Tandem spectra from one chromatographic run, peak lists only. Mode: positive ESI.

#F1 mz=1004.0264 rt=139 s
very strong, 70-100%: 943.9864
strong, 30-70%: 945.0024
medium, 10-30%: 80.0514	921.9835
weak, 0-10%: 327.1575	373.1830	387.9306	417.8727	452.1826	515.2211	704.0261	885.9382	946.0363	946.9713

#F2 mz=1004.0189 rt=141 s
very strong, 70-100%: 943.9865
strong, 30-70%: 944.9813
medium, 10-30%: 80.0509	80.9474	86.0948	943.8819	945.0428
weak, 0-10%: 340.9194	555.1280	637.9400	735.4289	892.7828	901.9899	946.0037

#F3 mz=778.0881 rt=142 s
very strong, 70-100%: 693.9839
medium, 10-30%: 243.9312	297.9306	307.9755	367.9943	429.9437	463.2788	499.1418	541.9596	561.9791	633.1146	694.9851	736.0419	778.0888

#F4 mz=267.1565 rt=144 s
very strong, 70-100%: 267.1546
medium, 10-30%: 109.0645	125.0978	147.1198	186.8489	191.1044	205.1624	213.1846	219.2165	229.0437	249.1475	249.2196
weak, 0-10%: 191.1765

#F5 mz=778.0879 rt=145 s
very strong, 70-100%: 693.9916
strong, 30-70%: 778.0945
medium, 10-30%: 234.9139	275.1303	287.0105	303.2440	311.1993	317.9331	327.9958	341.2335	541.9477	694.9952	704.8575	736.0323

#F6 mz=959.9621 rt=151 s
very strong, 70-100%: 957.9946	959.9601
medium, 10-30%: 279.1640	299.0686	331.2407	423.5071	451.2102	503.0974	638.7488	685.3093	713.9650	769.9944	773.4115	789.9905

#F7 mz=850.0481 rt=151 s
very strong, 70-100%: 808.0015
medium, 10-30%: 809.0117	850.0455
weak, 0-10%: 299.9294	319.9312	328.9615	384.0253	451.9573	452.9341	543.9537	544.9518	675.9968	694.0146	809.9974

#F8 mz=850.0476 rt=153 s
very strong, 70-100%: 807.9947
strong, 30-70%: 850.0480
medium, 10-30%: 675.9761	809.0023
weak, 0-10%: 227.9253	279.9700	328.9724	329.9754	543.9592	563.9538	583.9670	655.9753	677.0114	695.9721

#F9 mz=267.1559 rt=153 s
very strong, 70-100%: 267.1591
medium, 10-30%: 86.0956	97.1035	109.0981	113.1336	183.0785	209.1118	221.1538	230.1956	231.2142	249.1458	249.1814	250.1458	251.2055

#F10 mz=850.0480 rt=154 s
very strong, 70-100%: 808.0025
strong, 30-70%: 850.0490
medium, 10-30%: 675.9811
weak, 0-10%: 228.9123	236.9536	277.9691	471.9730	523.9631	543.9643	563.9573	583.9595	693.9924	808.9995	810.0110

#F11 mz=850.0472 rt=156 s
very strong, 70-100%: 808.0007
strong, 30-70%: 850.0468
medium, 10-30%: 675.9976	808.9994
weak, 0-10%: 175.9846	248.9206	320.9127	339.9390	431.9430	451.9512	563.9664	655.9728	676.9779	693.9846

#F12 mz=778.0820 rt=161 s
very strong, 70-100%: 694.0010
strong, 30-70%: 736.0502
medium, 10-30%: 185.1179	224.9164	225.9292	233.9695	285.1408	307.0010	329.1549	372.7410	409.9452	429.9456	440.0062	525.2302

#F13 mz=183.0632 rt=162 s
very strong, 70-100%: 183.0631
medium, 10-30%: 141.0935	159.9750	177.9746
weak, 0-10%: 95.0840	113.9648	131.9655	137.0946	141.9494	154.0912	160.9695

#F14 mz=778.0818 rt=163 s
very strong, 70-100%: 693.9977
strong, 30-70%: 449.9490	778.0864
medium, 10-30%: 225.9406	228.9308	277.9215	283.1565	313.2090	347.9746	388.0164	392.0848	561.9701	579.9941	736.0406

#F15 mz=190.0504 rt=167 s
very strong, 70-100%: 190.0525
medium, 10-30%: 116.0443	167.0592
weak, 0-10%: 97.9887	166.8490	170.9652	172.0305

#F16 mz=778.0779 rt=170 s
very strong, 70-100%: 693.9860
strong, 30-70%: 778.0884
medium, 10-30%: 153.0102	184.9588	267.9109	317.9331	318.9167	356.0727	522.3839	524.9297	535.3903	691.5683	736.0364	740.9744

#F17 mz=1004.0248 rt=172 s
very strong, 70-100%: 943.9873
medium, 10-30%: 227.1268	423.2093	945.0006
weak, 0-10%: 80.9442	84.0796	253.0974	262.1038	446.7843	633.3854	934.7724	946.0135	946.9820	985.0684

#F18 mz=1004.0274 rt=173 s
very strong, 70-100%: 943.9937
medium, 10-30%: 82.0607	307.1519	945.9932
weak, 0-10%: 223.0911	280.2351	289.1329	325.1570	337.3865	416.9273	530.9533	701.0940	765.5482	943.9153

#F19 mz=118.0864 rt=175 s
very strong, 70-100%: 118.0841
medium, 10-30%: 116.9649	117.1000

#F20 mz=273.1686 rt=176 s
very strong, 70-100%: 273.1661
medium, 10-30%: 211.0973	230.2204	231.2179	239.1689	257.2435
weak, 0-10%: 233.0634	248.2237	258.2126

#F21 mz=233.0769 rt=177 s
very strong, 70-100%: 118.0872

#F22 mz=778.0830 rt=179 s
very strong, 70-100%: 693.9889
strong, 30-70%: 541.9634	694.9869	736.0355
medium, 10-30%: 182.0939	216.9445	237.9715	243.1247	277.8084	319.1978	449.9503	542.0068	563.3765	778.0939

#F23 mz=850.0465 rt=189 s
very strong, 70-100%: 808.0025
strong, 30-70%: 850.0455
medium, 10-30%: 299.9326	675.9874	809.0097
weak, 0-10%: 227.9274	451.9749	563.9581	583.9744	584.9576	676.9686	701.4188

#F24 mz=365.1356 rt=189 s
very strong, 70-100%: 365.1359
medium, 10-30%: 233.1069	297.1680	305.1681	363.2795
weak, 0-10%: 175.0197	197.0311	263.1590	301.1563	319.1485	341.1688	344.1654	363.1944	363.3166

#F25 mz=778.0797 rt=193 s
very strong, 70-100%: 693.9944
medium, 10-30%: 225.9322	244.9313	342.9902	349.0192	409.9532	535.4249	565.2288	689.3135	695.0062	736.0468
weak, 0-10%: 357.1552	401.9663	411.2457

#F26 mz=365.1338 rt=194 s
very strong, 70-100%: 365.1382
medium, 10-30%: 179.0563	190.0790
weak, 0-10%: 99.0772	173.1326	230.9863	237.0800	302.2556	340.2059	341.2391

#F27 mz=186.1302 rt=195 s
very strong, 70-100%: 163.1116	186.1314
strong, 30-70%: 164.1105
medium, 10-30%: 99.0635	113.9604	116.0574	121.0996	126.0533	145.1003	181.1261	181.9436

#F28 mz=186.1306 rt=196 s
very strong, 70-100%: 163.1148
medium, 10-30%: 77.0034	99.0545	135.0863	141.1351	145.1020	159.9701	168.1171	181.0154	181.1222	182.1322
weak, 0-10%: 119.0036	127.1040	149.1034

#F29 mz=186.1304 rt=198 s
very strong, 70-100%: 186.1315
strong, 30-70%: 163.1133
medium, 10-30%: 99.9688	107.0823	124.0928	145.1029	155.0642	164.1138	181.1270
weak, 0-10%: 128.9465	129.0517	146.9562

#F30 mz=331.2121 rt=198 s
very strong, 70-100%: 331.2118
strong, 30-70%: 149.0598
medium, 10-30%: 329.1969
weak, 0-10%: 95.0875	125.1286	138.0578	150.0616	156.1043	209.1168	279.2002	289.1186	314.2699	315.1308	317.1895

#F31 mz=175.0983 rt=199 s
very strong, 70-100%: 143.0691
strong, 30-70%: 161.0802
medium, 10-30%: 115.0748	133.1055	158.0767	175.1011

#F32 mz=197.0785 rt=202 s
very strong, 70-100%: 197.0748
medium, 10-30%: 109.1015	115.9511

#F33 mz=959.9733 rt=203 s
very strong, 70-100%: 958.0084
strong, 30-70%: 267.0364	959.9702
medium, 10-30%: 146.0240	223.8922	301.0494	420.9062	499.1345	509.9663	546.9702	643.0883	706.9056	708.2473	898.9327

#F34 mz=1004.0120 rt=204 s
very strong, 70-100%: 943.9850
strong, 30-70%: 944.9841
medium, 10-30%: 251.1645	271.0900	321.9234	326.0608	361.0108	425.9115	581.9702	730.8832	776.5089	886.1614
weak, 0-10%: 429.1515	708.8388

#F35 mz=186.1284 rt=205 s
very strong, 70-100%: 163.1134	186.1323
strong, 30-70%: 181.1208
medium, 10-30%: 99.0631	142.0271	145.1091	146.1055	161.9717	167.0329
weak, 0-10%: 111.0601

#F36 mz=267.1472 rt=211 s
very strong, 70-100%: 184.1198	185.1358	237.2288	251.1546
strong, 30-70%: 131.0676
medium, 10-30%: 231.0941

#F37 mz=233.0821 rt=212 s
very strong, 70-100%: 233.0803
medium, 10-30%: 218.0799
weak, 0-10%: 158.9861

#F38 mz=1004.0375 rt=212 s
very strong, 70-100%: 943.9459	944.0165	944.1242
strong, 30-70%: 943.8903	944.0711	944.9408
medium, 10-30%: 306.8456	334.9046	412.1364	428.9941	541.0626	634.9703	838.2399	945.0472

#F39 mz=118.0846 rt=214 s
very strong, 70-100%: 118.0869
medium, 10-30%: 99.9328

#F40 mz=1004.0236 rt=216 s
very strong, 70-100%: 943.9938
medium, 10-30%: 228.0504	271.1763	293.1765	395.0188	432.9350	610.9844	619.3378	675.0970	677.9719	944.9945	951.5132
weak, 0-10%: 367.0159	686.9493

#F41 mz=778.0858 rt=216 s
very strong, 70-100%: 693.9898
strong, 30-70%: 736.0278	778.0911
medium, 10-30%: 160.8971	194.0777	209.1133	308.7646	311.1921	370.9898	409.9355	507.0739	561.9748	576.9689	695.0211

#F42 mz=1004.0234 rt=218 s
very strong, 70-100%: 943.9927
medium, 10-30%: 291.9306	340.3685	347.1292	944.9855	946.0234
weak, 0-10%: 340.8160	390.9864	477.1023	733.9777	798.1406	906.2151	944.3531	947.0869

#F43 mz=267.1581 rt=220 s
very strong, 70-100%: 267.1544
medium, 10-30%: 95.0833	98.1070	99.1140	113.1301	123.0810	135.1136	150.1013	195.0630	203.1427	225.0978	249.1473

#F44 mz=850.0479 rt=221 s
very strong, 70-100%: 808.0016
strong, 30-70%: 850.0526
medium, 10-30%: 675.9890	809.0016
weak, 0-10%: 182.9666	288.0079	317.9365	319.9338	392.9352	543.9636	583.9758	655.9811	673.3851	810.0195

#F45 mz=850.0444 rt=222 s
very strong, 70-100%: 808.0036
strong, 30-70%: 850.0430
medium, 10-30%: 675.9794	809.0042
weak, 0-10%: 227.9322	247.9366	248.9125	250.9108	337.1105	411.9456	451.9499	583.9648	809.0507	809.9926

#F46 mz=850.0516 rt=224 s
very strong, 70-100%: 808.0005
strong, 30-70%: 850.0480
medium, 10-30%: 675.9800	809.0037
weak, 0-10%: 248.9154	297.9260	317.9371	339.9447	359.9528	411.9465	452.9522	523.9596	563.9616	655.9863

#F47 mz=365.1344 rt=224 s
very strong, 70-100%: 365.1353
weak, 0-10%: 117.0936	151.1135	211.0377	241.9893	243.0974	291.1966	299.1272	309.2265	318.0769	319.1560	325.2304	341.2299	361.0718

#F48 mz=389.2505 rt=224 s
very strong, 70-100%: 389.2522
medium, 10-30%: 113.1288	149.0192	209.0817	250.0788	349.7619
weak, 0-10%: 89.0604	167.0303	183.0582	243.0486	289.1229	315.7849	327.1932	387.2235

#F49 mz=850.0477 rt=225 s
very strong, 70-100%: 808.0013	850.0500
medium, 10-30%: 675.9810	808.9990
weak, 0-10%: 155.9887	299.9360	346.9734	400.9637	403.9491	451.9559	471.9552	523.9612	564.9775	655.9853

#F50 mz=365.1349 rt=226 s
very strong, 70-100%: 365.1360
medium, 10-30%: 135.0970	285.0450	299.1376
weak, 0-10%: 198.0309	237.0991	239.1277	306.1676	363.2407	363.3006

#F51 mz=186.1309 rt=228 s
very strong, 70-100%: 163.1143	186.1304
strong, 30-70%: 181.1255
medium, 10-30%: 145.1052	164.1139
weak, 0-10%: 125.0930	127.0978	128.0901	135.0851	169.0112	181.9527	182.1298

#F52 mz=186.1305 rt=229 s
very strong, 70-100%: 163.1147	186.1312
strong, 30-70%: 181.1248
medium, 10-30%: 146.1036	164.1150
weak, 0-10%: 75.0270	99.0607	107.0520	125.0631	145.1115	162.0983	170.0577	181.9483	182.1251

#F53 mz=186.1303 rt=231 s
very strong, 70-100%: 163.1146	186.1305
strong, 30-70%: 181.1265
medium, 10-30%: 99.0603	164.1206
weak, 0-10%: 105.0320	111.0462	117.0740	120.0473	125.9882	145.1059	163.9377	181.9708	182.1252

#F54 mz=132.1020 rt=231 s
very strong, 70-100%: 132.1040
medium, 10-30%: 86.0938	90.9002
weak, 0-10%: 113.0573

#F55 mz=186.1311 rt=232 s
very strong, 70-100%: 163.1163	186.1311
strong, 30-70%: 181.1268
medium, 10-30%: 145.1051
weak, 0-10%: 121.0699	127.0887	135.9467	161.1009	169.0855	170.0566	182.1290

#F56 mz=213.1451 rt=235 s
very strong, 70-100%: 213.1447
medium, 10-30%: 96.0862	101.0585	149.9403	151.1100

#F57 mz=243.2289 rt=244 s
very strong, 70-100%: 226.1791
medium, 10-30%: 97.0991	114.0953	163.1522	180.1720	209.1523	243.2280
weak, 0-10%: 123.1145

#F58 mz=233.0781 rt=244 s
very strong, 70-100%: 91.0522	105.0684	138.0229
strong, 30-70%: 191.9667	193.0782	205.1095

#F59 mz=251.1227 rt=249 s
very strong, 70-100%: 209.0842	251.1194
strong, 30-70%: 227.9565
medium, 10-30%: 101.0922	229.9858

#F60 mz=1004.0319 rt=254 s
very strong, 70-100%: 943.9985
medium, 10-30%: 82.9413	83.0595	308.0399	797.0430	945.0088
weak, 0-10%: 468.7722	617.0984	639.8858	708.8489	712.2946	809.9432	905.1070	943.0751

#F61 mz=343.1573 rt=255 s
very strong, 70-100%: 163.0768
medium, 10-30%: 239.0021	241.2412	270.9219	273.1340	283.2010	287.0492	297.1731	307.2102	325.1395	341.2217
weak, 0-10%: 283.1079	341.2650

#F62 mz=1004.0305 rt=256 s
very strong, 70-100%: 943.9844
strong, 30-70%: 944.0325	945.0065
medium, 10-30%: 309.1736	311.1950	338.8770	389.1607	456.2734	461.2598	549.3209	635.1781	856.1323	932.1343	943.9131

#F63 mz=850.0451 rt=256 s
very strong, 70-100%: 807.9977
medium, 10-30%: 227.9273	319.9310	675.9844	809.0032	850.0428
weak, 0-10%: 304.9185	344.9364	359.9437	523.9463	543.9633	544.9598	553.0228	695.9933

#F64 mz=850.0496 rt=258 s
very strong, 70-100%: 807.9988
strong, 30-70%: 809.0022	850.0527
medium, 10-30%: 675.9803
weak, 0-10%: 227.9275	247.9302	299.9200	431.9486	523.9410	561.9651	563.9614	655.9633	655.9975	810.0161

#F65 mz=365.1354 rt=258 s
very strong, 70-100%: 365.1359
weak, 0-10%: 175.1292	243.0889	319.1364	336.2903	363.2310

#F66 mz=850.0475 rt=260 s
very strong, 70-100%: 807.9984
strong, 30-70%: 850.0474
medium, 10-30%: 675.9774
weak, 0-10%: 227.9255	236.9636	247.9295	248.9100	299.9253	431.9440	543.9636	563.9788	655.9810	790.9722	809.0016

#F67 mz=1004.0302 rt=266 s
very strong, 70-100%: 943.9967
medium, 10-30%: 173.0167	251.1266	333.1714	338.1170	463.1964	944.9200	944.9765	999.8571
weak, 0-10%: 553.0308	674.8727	697.1802	981.1936	1001.1355

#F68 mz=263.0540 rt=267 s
very strong, 70-100%: 101.0555	102.0647	186.1027	223.0980	241.1144
strong, 30-70%: 182.9842	183.0942	203.1022	223.0607	235.0113	259.1151	261.1092

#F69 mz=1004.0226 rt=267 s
very strong, 70-100%: 943.9923
medium, 10-30%: 329.1640	422.9976	457.1247	511.2471	645.9326
weak, 0-10%: 337.1055	507.0349	525.2599	640.9149	741.9349	922.0185	945.0375	1002.4161

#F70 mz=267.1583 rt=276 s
very strong, 70-100%: 267.1555
medium, 10-30%: 97.0638	249.0719	249.1478
weak, 0-10%: 95.0829	153.0894	157.1186	189.1262	207.0617	211.0862	221.2077	226.2012	227.2644

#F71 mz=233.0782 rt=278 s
very strong, 70-100%: 206.9789	217.1887
strong, 30-70%: 172.1701

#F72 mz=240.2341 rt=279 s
very strong, 70-100%: 240.2312
medium, 10-30%: 113.1301	163.0759	221.1598	223.2052
weak, 0-10%: 183.7821

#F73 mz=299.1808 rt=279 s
very strong, 70-100%: 258.2516
strong, 30-70%: 109.1007	189.1740	205.2007	238.1196	239.0904	239.2387	240.1247	253.2104	256.1343	257.2473	265.2213	270.0281	283.0380

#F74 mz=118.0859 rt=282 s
very strong, 70-100%: 118.0846
medium, 10-30%: 100.0731

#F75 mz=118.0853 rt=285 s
very strong, 70-100%: 118.0862
medium, 10-30%: 100.1103

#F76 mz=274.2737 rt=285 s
very strong, 70-100%: 274.2707
medium, 10-30%: 146.0637
weak, 0-10%: 105.0532	207.0996	211.9844

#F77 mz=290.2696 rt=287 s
very strong, 70-100%: 242.2455
strong, 30-70%: 272.2502
weak, 0-10%: 275.1964

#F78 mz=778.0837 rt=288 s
very strong, 70-100%: 693.9987
strong, 30-70%: 695.0007
medium, 10-30%: 116.9201	243.9427	245.0098	245.9379	297.2026	315.9455	317.9380	402.9411	533.2968	550.0980	561.9742	736.0276

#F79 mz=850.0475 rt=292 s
very strong, 70-100%: 808.0027
strong, 30-70%: 850.0443
medium, 10-30%: 543.9611	655.9765	675.9741	809.0031
weak, 0-10%: 309.9822	319.9341	340.9312	359.9447	411.2416	433.9380	461.9937	523.9606

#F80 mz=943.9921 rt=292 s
very strong, 70-100%: 943.9958
medium, 10-30%: 301.1376	318.1784	531.0425	565.1279	755.9438	914.0984
weak, 0-10%: 312.1978	424.2160	515.2409	642.7444	749.0236	765.0269	838.8155

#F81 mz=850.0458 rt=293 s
very strong, 70-100%: 808.0015
medium, 10-30%: 808.9952	850.0428
weak, 0-10%: 168.9507	212.9187	236.9582	248.9224	319.9270	388.9843	424.7567	543.9531	563.9698	655.9822	675.9799

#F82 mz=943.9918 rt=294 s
very strong, 70-100%: 943.9836
weak, 0-10%: 237.1204	253.1571	299.1103	307.1845	439.0502	452.9898	585.0054	595.9965	628.7958	702.0677	718.0484	790.3328	864.9373

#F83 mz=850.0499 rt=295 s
very strong, 70-100%: 808.0007	850.0453
medium, 10-30%: 675.9750	809.0083
weak, 0-10%: 245.9393	331.2216	352.2364	471.9514	495.9607	523.9609	563.9614	583.9723	676.9831	833.7819

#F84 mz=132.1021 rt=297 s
very strong, 70-100%: 132.1045
medium, 10-30%: 86.0975

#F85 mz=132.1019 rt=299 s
very strong, 70-100%: 132.0996
medium, 10-30%: 86.0928

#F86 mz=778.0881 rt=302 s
very strong, 70-100%: 693.9843
strong, 30-70%: 736.0341
medium, 10-30%: 134.9719	167.0845	261.0357	277.9686	287.9486	297.9323	337.1098	377.0287	389.9486	429.9518	737.0594	778.0880

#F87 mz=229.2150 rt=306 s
very strong, 70-100%: 98.0716	109.0975	203.0647	210.1946
strong, 30-70%: 153.0838	201.0596	210.1624	211.1352	212.2066
medium, 10-30%: 131.1667

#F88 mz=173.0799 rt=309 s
very strong, 70-100%: 173.0760
strong, 30-70%: 90.9041	131.9262
medium, 10-30%: 97.0646	114.0894	148.9746
weak, 0-10%: 154.9941

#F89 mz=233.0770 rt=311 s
very strong, 70-100%: 233.0779
medium, 10-30%: 99.9871	173.9487	206.9788

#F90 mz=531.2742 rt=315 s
very strong, 70-100%: 119.0866
strong, 30-70%: 120.0889
medium, 10-30%: 118.0823	171.1124	199.1095	281.1429	282.1400	395.0550	397.2000	415.2029	416.2178	531.2771
weak, 0-10%: 133.0628	486.1063

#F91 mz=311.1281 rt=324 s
very strong, 70-100%: 311.1301
medium, 10-30%: 109.1005	123.0429	137.0925	154.9962	197.1122	236.1315	251.2333	263.1207	271.2661	289.1560	289.9579
weak, 0-10%: 229.2065	292.1591

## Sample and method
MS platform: maXis
Study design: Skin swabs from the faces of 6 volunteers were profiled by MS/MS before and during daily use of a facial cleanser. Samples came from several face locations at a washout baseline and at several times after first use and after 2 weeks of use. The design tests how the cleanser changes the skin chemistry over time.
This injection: run type: blank
Dataset: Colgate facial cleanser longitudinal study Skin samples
